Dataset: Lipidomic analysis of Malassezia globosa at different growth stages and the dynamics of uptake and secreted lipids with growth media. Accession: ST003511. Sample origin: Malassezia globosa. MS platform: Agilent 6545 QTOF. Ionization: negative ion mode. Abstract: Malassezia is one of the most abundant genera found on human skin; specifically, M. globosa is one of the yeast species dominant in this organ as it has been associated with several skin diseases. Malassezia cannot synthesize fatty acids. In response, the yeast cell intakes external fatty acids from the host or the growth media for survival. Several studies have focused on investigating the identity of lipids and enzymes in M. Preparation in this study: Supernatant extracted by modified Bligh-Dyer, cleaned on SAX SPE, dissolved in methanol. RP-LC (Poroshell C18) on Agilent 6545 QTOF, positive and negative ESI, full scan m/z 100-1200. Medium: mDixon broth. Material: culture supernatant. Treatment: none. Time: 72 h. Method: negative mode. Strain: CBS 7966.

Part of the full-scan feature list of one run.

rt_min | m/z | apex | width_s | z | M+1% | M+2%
11.88 | 250.022 | 9.5e2 | 3 | - | - | -
11.89 | 930.212 | 1.2e3 | 6 | - | - | -
11.90 | 207.010 | 1.2e3 | 4 | - | - | -
11.91 | 502.325 | 1.1e3 | 3 | - | - | -
11.91 | 709.649 | 2.0e3 | 7 | - | - | -
11.91 | 933.209 | 1.7e3 | 6 | - | - | -
11.91 | 529.324 | 1.0e3 | 2 | - | - | -
11.92 | 932.210 | 1.7e3 | 7 | - | - | -
11.93 | 459.314 | 1.0e3 | 5 | - | - | -
11.93 | 959.223 | 1.0e3 | 6 | - | - | -
11.94 | 887.220 | 1.1e3 | 7 | 1 | 57 | -
11.95 | 473.312 | 1.1e3 | 5 | - | - | -
11.95 | 107.025 | 9.6e2 | 8 | - | - | -
11.95 | 189.022 | 9.3e2 | 9 | - | - | -
11.95 | 885.221 | 1.7e3 | 7 | - | - | -
11.96 | 156.014 | 1.3e3 | 11 | - | - | -
11.96 | 672.549 | 1.1e3 | 5 | - | - | -
11.96 | 339.327 | 1.0e3 | 5 | - | - | -
11.96 | 231.012 | 1.2e3 | 6 | - | - | -
11.97 | 146.012 | 1.5e3 | 12 | - | - | -
11.97 | 109.040 | 1.0e3 | 4 | - | - | -
11.98 | 886.221 | 1.6e3 | 7 | - | - | -
11.98 | 513.329 | 1.3e3 | 11 | - | - | -
11.98 | 697.563 | 2.3e3 | 4 | - | - | -
12.00 | 558.332 | 1.4e3 | 5 | - | - | -
12.01 | 182.988 | 1.4e3 | 2 | - | - | -
12.02 | 177.016 | 1.4e3 | 6 | - | - | -
12.02 | 221.026 | 9.5e2 | 5 | - | - | -
12.04 | 115.920 | 1.9e3 | 6 | - | - | -
12.04 | 579.502 | 1.1e3 | 6 | - | - | -
12.05 | 218.014 | 9.9e2 | 4 | - | - | -
12.05 | 193.011 | 9.4e2 | 2 | - | - | -
12.09 | 284.269 | 1.2e3 | 7 | - | - | -
12.09 | 219.049 | 9.7e2 | 3 | - | - | -
12.09 | 245.029 | 9.7e2 | 3 | - | - | -
12.11 | 119.025 | 1.0e3 | 6 | - | - | -
12.11 | 255.234 | 1.3e3 | 5 | - | - | -
12.11 | 173.010 | 1.3e3 | 6 | - | - | -
12.11 | 233.030 | 9.4e2 | 2 | - | - | -
12.12 | 155.017 | 1.1e3 | 1 | - | - | -
12.13 | 415.321 | 9.9e2 | 3 | - | - | -
12.14 | 239.061 | 9.7e2 | 5 | - | - | -
12.14 | 313.078 | 9.6e2 | 9 | - | - | -
12.15 | 517.322 | 1.1e3 | 19 | - | - | -
12.15 | 177.002 | 9.3e2 | 12 | - | - | -
12.16 | 132.924 | 1.7e3 | 3 | - | - | -
12.20 | 175.021 | 1.9e3 | 5 | - | - | -
12.20 | 103.002 | 1.9e3 | 7 | - | - | -
12.21 | 275.019 | 9.2e2 | 8 | - | - | -
12.22 | 129.002 | 9.6e2 | 8 | - | - | -
12.23 | 176.006 | 9.6e2 | 2 | - | - | -
12.25 | 532.320 | 1.2e3 | 16 | 1 | 40 | -
12.25 | 503.322 | 1.1e3 | 4 | - | - | -
12.26 | 231.012 | 1.5e3 | 4 | - | - | -
12.33 | 132.013 | 1.7e3 | 4 | - | - | -
12.34 | 139.007 | 1.3e3 | 3 | - | - | -
12.34 | 579.501 | 1.0e3 | 5 | - | - | -
12.35 | 247.025 | 1.5e3 | 31 | - | - | -
12.35 | 107.025 | 1.0e3 | 3 | - | - | -
12.37 | 443.350 | 9.7e2 | 2 | - | - | -
12.39 | 136.863 | 9.9e2 | 3 | - | - | -
12.40 | 417.324 | 1.7e3 | 4 | - | - | -
12.40 | 182.988 | 1.3e3 | 3 | - | - | -
12.41 | 231.012 | 1.4e3 | 3 | - | - | -
12.42 | 123.902 | 1.3e3 | 10 | - | - | -
12.45 | 221.024 | 1.0e3 | 9 | - | - | -
12.46 | 113.003 | 2.4e3 | 2 | - | - | -
12.46 | 116.025 | 1.4e3 | 4 | - | - | -
12.49 | 230.015 | 1.1e3 | 5 | - | - | -
12.49 | 192.015 | 9.4e2 | 7 | - | - | -
12.54 | 128.999 | 1.6e3 | 3 | - | - | -
12.54 | 159.021 | 1.3e3 | 7 | - | - | -
12.55 | 105.017 | 1.5e3 | 5 | - | - | -
12.56 | 234.027 | 1.3e3 | 4 | - | - | -
12.57 | 221.009 | 1.0e3 | 13 | - | - | -
12.58 | 177.017 | 1.1e3 | 4 | - | - | -
12.60 | 676.526 | 1.9e3 | 5 | 1 | 29 | -
12.61 | 161.004 | 1.6e3 | 3 | - | - | -
12.61 | 206.015 | 1.2e3 | 12 | - | - | -
12.62 | 451.294 | 1.1e3 | 3 | - | - | -
12.63 | 207.010 | 1.1e3 | 2 | - | - | -
12.64 | 255.234 | 1.1e3 | 2 | - | - | -
12.66 | 192.015 | 1.3e3 | 2 | - | - | -
12.67 | 175.873 | 1.2e3 | 3 | - | - | -
12.67 | 193.012 | 1.4e3 | 3 | - | - | -
12.68 | 230.015 | 9.7e2 | 10 | - | - | -
12.70 | 220.027 | 1.2e3 | 4 | - | - | -
12.72 | 128.998 | 1.2e3 | 6 | - | - | -
12.72 | 160.009 | 1.1e3 | 11 | - | - | -
12.72 | 900.234 | 9.4e2 | 6 | 1 | 68 | -
12.73 | 159.024 | 9.6e2 | 2 | - | - | -
12.74 | 218.928 | 1.5e3 | 8 | - | - | -
12.75 | 655.532 | 1.2e3 | 4 | 1 | 62 | -
12.75 | 231.014 | 1.0e3 | 3 | - | - | -
12.76 | 559.329 | 1.4e3 | 9 | - | - | -
12.76 | 673.525 | 1.1e3 | 4 | - | - | -
12.77 | 112.007 | 1.6e3 | 4 | - | - | -
12.77 | 697.504 | 1.4e3 | 6 | 1 | 52 | -
12.77 | 429.304 | 1.3e3 | 2 | - | - | -
12.77 | 119.026 | 1.3e3 | 3 | - | - | -
